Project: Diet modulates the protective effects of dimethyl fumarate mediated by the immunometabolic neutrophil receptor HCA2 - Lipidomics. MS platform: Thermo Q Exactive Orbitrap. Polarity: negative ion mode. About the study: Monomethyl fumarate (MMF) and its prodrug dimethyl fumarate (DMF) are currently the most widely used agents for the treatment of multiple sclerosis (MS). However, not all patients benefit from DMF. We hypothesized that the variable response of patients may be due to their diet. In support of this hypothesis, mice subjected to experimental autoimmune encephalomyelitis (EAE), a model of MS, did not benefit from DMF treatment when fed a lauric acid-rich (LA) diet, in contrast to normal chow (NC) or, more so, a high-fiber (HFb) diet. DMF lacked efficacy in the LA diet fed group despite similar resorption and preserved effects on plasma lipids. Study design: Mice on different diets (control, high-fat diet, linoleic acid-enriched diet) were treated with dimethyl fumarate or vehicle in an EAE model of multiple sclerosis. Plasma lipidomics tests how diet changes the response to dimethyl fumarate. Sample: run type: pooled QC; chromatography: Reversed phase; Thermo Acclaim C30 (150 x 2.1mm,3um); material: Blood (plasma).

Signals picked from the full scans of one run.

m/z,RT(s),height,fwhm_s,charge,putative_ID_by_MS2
745.504,639,7.7e5,14,1,
866.590,639,7.0e5,18,-,
1590.167,642,5.7e6,14,1,
940.551,642,1.6e6,24,1,
2349.735,642,1.4e6,14,1,
2417.722,642,7.1e5,14,1,
830.593,646,5.4e7,21,1,PC 36:2; C44H84NO8P [M+HCOO]-
770.571,646,5.3e6,21,-,
1478.873,646,2.6e6,14,1,
1658.156,646,1.7e6,18,1,
899.582,646,1.1e6,21,-,
827.628,646,9.7e5,17,1,SM 40:3;O2; C45H87N2O6P [M+HCOO]-
2373.735,646,8.3e5,11,1,
772.578,646,7.3e5,14,-,
1726.143,646,6.5e5,14,1,
1614.167,650,9.1e6,18,1,
800.546,650,3.0e6,18,1,
790.541,650,2.9e6,18,1,PE 40:6; C45H78NO8P [M-H]-
2423.750,650,1.9e6,14,1,
1682.157,650,1.9e6,21,1,
2491.738,650,8.1e5,16,1,
871.578,650,6.8e5,21,-,
2399.747,650,5.9e5,28,1,
854.593,653,3.5e8,16,1,PC 38:4; C46H84NO8P [M+HCOO]-
794.572,653,3.1e7,16,1,
1664.185,653,2.9e7,16,1,
880.607,653,4.5e6,24,1,
2473.765,653,3.8e6,13,1,
868.607,653,3.4e6,16,1,
2541.751,653,1.7e6,13,1,
844.565,653,1.3e6,20,1,
2449.766,653,1.1e6,14,1,
898.619,653,9.0e5,16,1,
801.611,653,7.5e5,14,1,C43H85N2O6P [M+HCOO]-
1690.200,653,6.5e5,16,1,
922.580,656,1.1e7,20,1,C48H86NNaO12P-
1732.171,656,5.4e6,20,1,
864.613,656,6.5e5,16,1,
2609.738,656,5.8e5,13,1,
990.567,660,3.0e6,20,-,
1801.161,660,1.7e6,16,1,
1058.554,660,1.0e6,13,-,
913.583,660,7.9e5,13,-,PI 40:4; C49H87O13P [M-H]-
833.555,660,7.7e5,13,-,
726.590,660,7.4e5,13,-,C42H80NO8-
1868.144,660,6.8e5,13,1,
992.576,660,6.1e5,16,-,
1000.522,660,6.1e5,16,1,
748.530,663,1.5e6,16,1,
1697.159,663,1.3e6,16,1,
1452.857,663,7.3e5,16,-,
1765.139,663,6.9e5,9,-,
887.566,666,2.0e7,13,1,
716.524,666,1.9e6,16,1,PE 34:1; C39H76NO8P [M-H]-
853.645,666,1.4e6,13,-,
1708.171,666,1.4e6,31,1,
2494.751,666,9.5e5,13,1,
1640.184,669,6.1e6,16,1,
2426.768,669,2.1e6,13,1,
1673.159,669,1.7e6,13,1,
1590.168,669,1.0e6,19,1,
830.593,673,5.1e8,16,1,PC 36:2; C44H84NO8P [M+HCOO]-
1616.183,673,5.7e7,16,1,
770.571,673,5.7e7,16,1,
2401.766,673,9.7e6,16,1,
844.607,673,4.9e6,19,1,PC 36:2; C44H84NO8P [M+CH3COO]-
2469.750,673,2.6e6,18,1,
820.563,673,1.6e6,18,1,
874.617,673,1.4e6,18,1,
771.517,673,7.9e5,16,1,
1630.199,673,7.8e5,16,1,
912.593,673,6.1e5,25,-,C47H88NNaO12P-
266.981,673,5.9e5,13,-,
898.580,676,1.3e7,29,1,C46H86NNaO12P-
1684.171,676,7.5e6,22,1,
742.539,676,1.2e6,18,1,
976.525,679,9.6e5,35,-,
2537.736,679,7.2e5,25,1,
766.540,682,2.5e7,15,1,
1552.131,682,2.7e6,12,1,
1752.158,682,2.1e6,25,1,
863.566,685,4.9e6,16,1,PI 36:1; C45H85O13P [M-H]-
834.527,685,1.7e6,12,1,
1820.144,685,1.0e6,19,1,
834.566,685,9.2e5,16,1,
1620.115,685,8.3e5,12,1,
842.593,685,6.3e5,19,1,
966.568,688,3.3e6,24,1,
1466.874,688,9.9e5,16,1,
853.645,688,9.1e5,16,1,
808.552,691,2.1e6,13,1,
1034.556,691,1.8e6,21,1,
1102.544,691,1.0e6,19,1,
1170.532,691,5.9e5,19,1,
1498.902,695,6.8e5,15,1,
471.385,695,6.2e5,12,1,
742.541,701,1.4e7,16,1,
810.529,701,2.0e6,16,1,
840.614,701,1.7e6,19,1,
750.546,701,1.0e6,16,1,
